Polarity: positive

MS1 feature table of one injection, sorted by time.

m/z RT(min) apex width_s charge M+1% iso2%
409.002 0.60 1.2e4 3 - - -
295.063 0.60 1.1e4 3 - - -
117.519 0.60 8.0e3 3 - - -
156.020 0.60 7.4e3 2 - - -
126.524 0.60 4.1e3 3 - - -
499.030 0.60 4.0e3 2 - - -
300.006 0.60 3.9e3 1 - - -
108.514 0.60 3.6e3 2 - - -
394.983 0.60 3.4e3 2 - - -
292.000 0.60 3.1e3 2 - - -
255.997 0.60 3.0e3 3 - - -
258.943 0.63 5.7e3 6 - - -
404.014 0.63 4.8e3 6 - - -
347.025 0.63 5.4e3 3 - - -
422.026 0.63 5.2e3 4 - - -
213.014 0.64 3.2e3 4 - - -
229.155 0.64 8.7e3 3 1 12 -
128.951 0.65 1.3e4 221 - - -
282.119 0.67 1.2e4 3 1 13 -
405.207 0.67 1.1e4 3 1 16 -
150.076 0.67 4.6e3 3 - - -
236.992 0.68 2.0e4 3 - - -
136.061 0.68 1.1e4 4 - - -
255.003 0.68 5.4e3 6 - - -
296.027 0.68 4.2e3 3 - - -
273.041 0.68 4.2e3 4 - - -
278.020 0.68 3.4e3 3 - - -
130.050 0.68 9.1e3 3 - - -
223.032 0.68 6.8e3 3 - - -
250.025 0.68 4.5e3 2 - - -
296.031 0.68 4.1e3 3 1 21 -
232.013 0.68 3.5e3 4 - - -
320.946 0.68 3.5e3 4 - - -
158.154 0.68 3.3e3 3 - - -
290.135 0.69 3.5e3 4 - - -
326.054 0.70 7.1e3 3 1 18 -
241.156 0.70 6.3e3 5 1 17 -
141.958 0.72 1.7e4 78 - - -
162.007 0.72 3.4e3 7 - - -
169.043 0.73 3.2e3 8 - - -
227.066 0.73 4.1e3 5 - - -
255.000 0.74 3.8e3 7 - - -
255.945 0.75 6.1e3 3 - - -
203.034 0.76 1.4e4 12 - - -
173.001 0.76 3.9e3 17 - - -
236.073 0.77 1.1e4 6 - - -
194.152 0.77 4.0e3 2 - - -
218.980 0.78 3.2e3 10 - - -
118.122 0.79 5.6e3 19 - - -
236.070 0.79 1.1e4 10 - - -
206.048 0.79 4.0e3 5 - - -
258.130 0.81 3.7e3 11 - - -
364.063 0.81 6.3e3 8 - - -
261.057 0.82 1.7e4 7 - - -
181.025 0.82 7.7e3 4 - - -
347.037 0.82 4.3e3 5 - - -
194.155 0.82 4.1e3 5 - - -
412.980 0.82 3.9e3 6 - - -
171.534 0.83 9.7e3 6 - - -
313.051 0.83 8.4e3 6 1 19 16
113.034 0.83 1.7e4 6 - - -
346.020 0.83 5.2e3 6 - - -
388.066 0.83 3.6e3 6 - - -
380.997 0.83 3.5e3 6 - - -
162.529 0.84 5.6e3 6 - - -
251.084 0.84 3.2e3 3 - - -
464.096 0.84 3.7e3 3 1 21 -
216.017 0.85 4.2e3 3 - - -
280.092 0.85 4.3e3 8 - - -
283.024 0.86 6.8e3 4 - - -
147.044 0.86 3.4e4 4 1 8 -
266.033 0.86 2.3e4 4 - - -
317.996 0.86 5.0e3 4 1 16 -
401.099 0.86 3.3e3 2 - - -
121.064 0.86 3.2e3 3 - - -
95.049 0.87 1.4e4 5 - - -
91.054 0.87 1.0e4 4 1 8 -
204.062 0.87 5.0e3 2 - - -
349.985 0.87 4.0e3 5 1 18 -
255.942 0.88 5.1e3 4 - - -
419.059 0.89 3.0e3 7 - - -
272.960 0.90 6.7e3 4 - - -
344.058 0.90 6.7e3 6 - - -
173.029 0.90 5.5e3 3 - - -
202.037 0.90 4.3e3 3 - - -
189.007 0.91 1.8e4 3 - - -
360.025 0.91 5.9e3 6 - - -
304.065 0.91 3.1e3 6 - - -
322.076 0.92 7.9e3 5 1 17 -
216.053 0.92 1.4e4 3 1 8 -
132.102 0.92 1.2e4 3 1 8 -
86.096 0.92 9.4e3 3 1 7 -
300.005 0.92 3.3e3 4 - - -
194.152 0.94 4.0e3 19 - - -
165.046 0.95 4.4e3 186 - - -
236.070 0.96 1.2e4 8 - - -
195.962 0.96 5.2e3 58 - - -
176.037 0.97 1.5e4 4 - - -
255.000 0.97 3.1e3 10 - - -
257.975 0.97 8.3e3 19 - - -
255.942 0.97 6.5e3 5 - - -
86.096 1.00 1.6e4 2 1 5 -
275.090 1.00 8.3e3 3 - - -
347.149 1.00 7.8e3 3 1 18 -
300.005 1.00 7.1e3 4 - - -
301.142 1.00 6.1e3 3 1 14 -
234.065 1.00 6.0e3 4 - - -
319.152 1.00 5.2e3 2 - - -
233.043 1.00 4.9e3 2 - - -
432.238 1.00 4.4e3 2 1 24 -
200.076 1.00 4.2e3 3 - - -
292.083 1.00 4.1e3 4 - - -
399.110 1.00 3.1e3 3 - - -
234.062 1.01 6.0e3 3 - - -
229.087 1.01 4.7e3 3 - - -
470.185 1.01 4.4e3 2 1 24 -
359.042 1.01 4.3e3 4 - - -
360.180 1.01 3.3e3 3 1 17 -
88.954 1.02 2.2e4 1 - - -
318.880 1.02 1.0e4 1 - - -
77.038 1.02 8.7e3 2 - - -
88.024 1.02 8.4e3 1 - - -
432.555 1.02 4.5e3 2 - - -
170.065 1.03 3.2e3 6 - - -
385.127 1.03 1.1e4 6 1 19 -
673.082 1.03 3.3e3 6 - - -
651.106 1.04 2.5e4 4 1 20 9
635.136 1.04 1.1e4 4 1 26 -
267.056 1.04 3.6e3 4 - - -
327.056 1.04 1.4e4 6 2 21 -
337.042 1.04 1.2e4 5 2 42 -
130.050 1.04 7.3e3 4 - - -
538.125 1.04 5.4e3 4 1 25 -
319.066 1.04 4.0e3 3 2 32 -
689.052 1.04 3.4e3 5 1 32 -
484.116 1.05 2.7e4 4 1 16 8
318.068 1.05 1.3e4 4 2 33 -
298.571 1.05 7.4e3 5 2 26 -
355.074 1.05 7.3e3 4 - - -
394.016 1.05 3.7e3 4 2 30 -
269.569 1.05 3.0e3 4 - - -
353.016 1.05 5.7e3 4 2 32 -
334.044 1.05 5.3e3 5 2 28 -
338.040 1.05 4.4e3 4 2 29 -
412.988 1.05 3.4e3 4 2 34 -
269.566 1.05 3.1e3 3 2 26 -
255.945 1.10 7.6e3 4 - - -
189.007 1.10 5.6e3 3 - - -
194.156 1.10 3.6e3 3 - - -
316.052 1.13 3.5e3 96 - - -
159.968 1.14 1.3e4 77 - - -
130.017 1.14 3.9e3 72 - - -
158.027 1.15 1.9e4 182 - - -
255.942 1.15 9.2e3 2 - - -
158.962 1.16 5.0e3 25 - - -
257.975 1.16 1.1e4 6 - - -
175.048 1.16 3.1e3 5 - - -
239.969 1.17 3.6e3 8 - - -
215.092 1.17 6.3e3 134 - - -
290.086 1.25 2.8e4 5 1 11 1
153.065 1.25 3.3e3 4 - - -
257.069 1.26 3.2e3 8 - - -
239.969 1.26 3.8e3 4 - - -
348.069 1.27 6.4e3 6 1 11 -
255.945 1.28 9.0e3 3 - - -
239.966 1.28 3.7e3 13 - - -
173.001 1.28 3.6e3 39 - - -
130.967 1.33 9.5e3 85 - - -
236.070 1.34 1.9e4 18 - - -
218.151 1.34 8.4e3 22 - - -
289.926 1.34 5.6e3 52 - - -
255.000 1.36 3.9e3 7 - - -
357.076 1.37 3.1e3 44 - - -
255.945 1.38 9.6e3 12 - - -
308.953 1.38 3.0e3 18 - - -
236.070 1.44 1.0e4 3 - - -
322.054 1.46 1.2e4 7 - - -
258.133 1.46 3.9e3 2 - - -
284.099 1.47 2.5e4 6 1 12 -
368.052 1.47 6.7e3 6 - - -
269.086 1.47 5.6e3 7 - - -
574.161 1.47 2.6e4 4 1 20 4
159.027 1.47 1.1e4 7 - - -
429.067 1.47 7.3e3 7 1 13 -
229.155 1.47 6.7e3 6 1 14 -
135.030 1.47 6.3e3 6 - - -
119.035 1.47 5.7e3 6 - - -
193.004 1.47 5.5e3 7 - - -
154.021 1.47 3.3e3 7 2 20 -
220.999 1.48 2.1e4 6 - - -
412.075 1.48 9.3e3 7 - - -
371.050 1.48 9.1e3 6 1 20 -
237.989 1.48 4.1e3 6 - - -
353.041 1.48 2.8e4 6 1 12 -
258.130 1.48 3.6e3 6 - - -
559.392 1.48 3.4e3 3 - - -
621.120 1.48 3.2e3 5 1 29 -
229.152 1.49 6.4e3 4 - - -
482.999 1.49 5.0e3 7 1 23 -
370.027 1.49 3.1e3 7 - - -
88.953 1.52 1.9e4 2 - - -
141.000 1.52 1.3e4 11 - - -
198.942 1.52 1.2e4 1 - - -
77.040 1.52 1.1e4 2 - - -
448.839 1.52 9.8e3 3 - - -
285.102 1.52 9.3e3 2 - - -
188.920 1.52 9.2e3 1 - - -
318.879 1.52 8.1e3 2 - - -
231.907 1.52 7.0e3 47 - - -
280.098 1.52 6.6e3 3 - - -
100.112 1.52 5.6e3 1 - - -
368.846 1.52 5.2e3 3 - - -
297.924 1.52 5.1e3 2 - - -
491.827 1.52 5.0e3 1 - - -
467.025 1.52 4.0e3 1 - - -
458.859 1.52 3.1e3 3 - - -
272.933 1.55 4.1e3 27 - - -
236.070 1.57 1.9e4 16 - - -
110.008 1.58 1.4e4 77 - - -
216.089 1.60 3.0e3 3 - - -
272.933 1.64 4.1e3 4 - - -
239.966 1.65 3.5e3 9 - - -
308.954 1.65 3.2e3 21 - - -
298.043 1.66 4.5e3 21 - - -
157.104 1.67 3.3e3 5 - - -
274.965 1.69 4.5e3 48 - - -
255.000 1.70 4.4e3 4 - - -
290.086 1.70 5.5e3 5 - - -
338.948 1.70 3.5e3 49 - - -
257.975 1.71 1.2e4 24 - - -
162.007 1.71 5.7e3 69 - - -
145.001 1.71 4.6e3 103 - - -
306.060 1.71 3.7e3 5 - - -
108.536 1.71 5.2e3 51 - - -
273.955 1.72 2.6e4 53 - - -
203.034 1.72 2.0e4 53 - - -
357.080 1.72 3.0e3 14 - - -
128.019 1.72 2.6e4 97 - - -
187.056 1.72 1.3e4 52 - - -
220.023 1.73 1.3e4 51 - - -
118.122 1.73 9.0e3 50 - - -
185.559 1.73 3.6e3 52 - - -
204.045 1.74 4.3e3 52 - - -
79.018 1.74 1.1e4 78 - - -
290.944 1.75 1.1e4 52 - - -
291.964 1.75 3.6e3 51 - - -
160.987 1.76 1.5e4 188 - - -
334.025 1.76 4.3e3 3 - - -
291.049 1.77 1.1e4 3 - - -
250.077 1.77 3.5e3 5 1 12 -
275.073 1.77 2.0e4 3 - - -
134.117 1.77 1.8e4 8 1 7 -
262.163 1.77 4.8e3 4 - - -
137.045 1.78 2.3e4 4 1 6 -
159.027 1.78 5.7e3 3 - - -
272.933 1.79 4.5e3 13 - - -
239.969 1.79 4.1e3 5 - - -
920.272 1.79 4.2e3 2 2 79 -
350.659 1.80 5.7e3 3 2 38 -
231.910 1.81 3.4e3 3 - - -
319.634 1.84 3.4e3 3 2 30 -
246.202 1.84 3.4e3 3 - - -
192.063 1.84 3.4e3 3 - - -
594.296 1.84 3.0e3 3 1 27 -
167.011 1.85 8.6e3 24 - - -
630.083 1.87 1.8e4 2 1 18 -
668.027 1.87 8.3e3 3 - - -
334.519 1.87 6.4e3 2 - - -
383.012 1.87 3.2e3 2 - - -
330.061 1.87 3.0e3 2 - - -
346.033 1.87 1.7e4 2 2 24 -
327.060 1.87 1.6e4 2 2 24 -
542.067 1.87 1.5e4 2 1 15 -
355.036 1.87 1.4e4 2 2 24 -
136.062 1.87 1.2e4 3 - - -
653.109 1.87 1.2e4 2 1 21 -
112.050 1.87 1.2e4 3 - - -
338.048 1.87 5.2e3 2 2 28 -
388.010 1.87 5.0e3 2 2 26 -
268.103 1.87 4.6e3 4 - - -
278.071 1.87 4.5e3 2 - - -
397.014 1.87 4.3e3 2 2 35 -
691.062 1.87 4.3e3 1 - - -
375.551 1.87 3.5e3 2 2 31 -
652.056 1.87 3.2e3 2 - - -
354.531 1.88 3.7e3 3 - - -
152.056 1.88 2.7e4 3 - - -
669.104 1.88 2.1e4 2 1 15 -
354.029 1.88 1.7e4 2 - - -
335.057 1.88 6.3e3 2 2 25 -
556.004 1.88 5.3e3 2 - - -
363.035 1.88 4.6e3 2 - - -
518.056 1.88 3.8e3 2 - - -
464.079 1.88 3.4e3 4 - - -
479.580 1.89 1.5e4 2 2 39 -
247.167 1.89 3.3e3 6 - - -
707.053 1.89 3.1e3 3 - - -
498.553 1.89 8.7e3 2 2 44 -
517.526 1.89 3.4e3 2 - - -
493.291 1.89 3.4e3 2 - - -
254.161 1.90 5.7e3 2 - - -
263.068 1.90 1.0e4 3 - - -
654.096 1.90 1.0e4 2 1 17 -
279.092 1.90 6.2e3 95 - - -
310.175 1.90 4.9e3 6 - - -
486.283 1.90 4.1e3 3 2 44 -
352.000 1.90 3.7e3 3 - - -
487.039 1.90 3.3e3 3 - - -
95.049 1.91 3.1e4 2 1 4 -
118.065 1.91 2.5e4 2 - - -
369.111 1.91 2.0e4 2 1 16 -
149.060 1.91 1.9e4 2 1 10 -
267.029 1.91 1.2e4 2 - - -
333.991 1.91 1.2e4 3 - - -
120.338 1.91 1.2e4 1 - - -
263.071 1.91 1.0e4 3 1 12 -
102.046 1.91 1.0e4 2 - - -
91.054 1.91 9.2e3 2 - - -
119.072 1.91 7.8e3 2 - - -
204.035 1.91 7.8e3 2 1 9 -
188.068 1.91 7.0e3 2 - - -
302.000 1.91 7.0e3 2 - - -
234.059 1.91 6.3e3 2 - - -
453.064 1.91 5.9e3 2 - - -
93.070 1.91 5.3e3 2 - - -
77.038 1.91 5.1e3 2 - - -
572.136 1.91 5.0e3 2 - - -
245.061 1.91 4.2e3 3 - - -
391.092 1.91 4.1e3 2 - - -
272.021 1.91 3.9e3 3 - - -
210.050 1.91 3.2e3 3 - - -
550.119 1.92 4.3e3 2 - - -
589.138 1.92 5.4e3 2 - - -
439.596 1.92 3.8e3 2 - - -
491.582 1.92 3.1e3 3 2 36 -
306.052 1.93 5.4e3 2 - - -
573.142 1.93 4.6e3 2 1 24 -
617.198 1.93 1.7e4 2 1 27 -
479.285 1.93 4.3e3 3 2 52 -
438.601 1.93 3.9e3 2 3 76 -
462.101 1.93 3.6e3 2 - - -
336.069 1.94 3.0e4 2 1 10 6
367.149 1.94 2.1e4 2 1 18 -
298.115 1.94 9.9e3 1 - - -
244.165 1.94 6.7e3 3 - - -
329.206 1.94 6.0e3 2 2 28 -
357.248 1.94 5.6e3 3 1 19 -
440.091 1.94 4.0e3 3 2 35 -
329.456 1.94 3.9e3 3 - - -
490.278 1.94 3.9e3 2 2 56 -
483.271 1.94 6.2e3 1 2 50 -
236.070 1.94 5.7e3 4 - - -
472.279 1.94 4.2e3 2 2 48 -
385.717 1.94 4.0e3 2 - - -
392.712 1.96 4.5e3 2 2 34 -
240.102 1.96 1.1e4 2 1 16 -
262.083 1.96 3.8e3 2 - - -
298.042 1.96 3.6e3 3 - - -
437.910 1.96 3.0e3 3 3 58 -
250.093 1.97 3.4e4 2 - - -
398.178 1.97 3.0e3 2 2 39 -
342.166 1.97 3.0e3 2 - - -
263.596 1.97 9.4e3 2 2 24 -
574.129 1.97 6.8e3 2 1 24 -
347.215 1.97 3.4e3 3 - - -
346.964 1.98 4.6e3 2 2 32 -
305.087 1.98 8.4e3 2 - - -
328.695 1.98 7.5e3 2 2 41 -
265.080 1.99 2.2e4 2 - - -
509.219 1.99 1.1e4 2 2 49 -
408.221 1.99 5.4e3 3 2 41 -
327.048 1.99 3.6e3 1 - - -
498.230 1.99 3.4e3 3 - - -
534.220 1.99 3.3e3 3 2 54 -
487.239 1.99 7.6e3 2 2 53 -
520.212 1.99 3.9e3 2 2 50 -
272.169 2.01 3.1e3 3 - - -
364.876 2.01 1.1e4 2 3 53 -
398.199 2.02 3.2e4 2 - - -
88.954 2.02 1.8e4 2 - - -
88.023 2.02 8.0e3 1 - - -
280.099 2.02 7.9e3 2 - - -
100.113 2.02 5.6e3 1 - - -
77.039 2.02 5.3e3 1 - - -
297.924 2.02 4.5e3 2 - - -
185.022 2.02 1.2e4 66 - - -
381.701 2.02 6.4e3 1 - - -
239.969 2.02 5.4e3 2 1 23 -
271.920 2.02 3.1e3 4 - - -
315.678 2.04 3.4e3 3 - - -
257.979 2.04 1.1e4 21 - - -
427.224 2.04 4.4e3 2 - - -
298.039 2.04 3.5e3 3 - - -
118.122 2.05 5.9e3 23 - - -
231.907 2.05 3.5e3 8 - - -
472.240 2.06 1.6e4 2 1 18 -
255.598 2.06 3.6e3 2 - - -
247.128 2.06 3.3e3 2 - - -
295.126 2.08 3.0e3 2 - - -
318.166 2.09 6.6e3 2 2 32 -
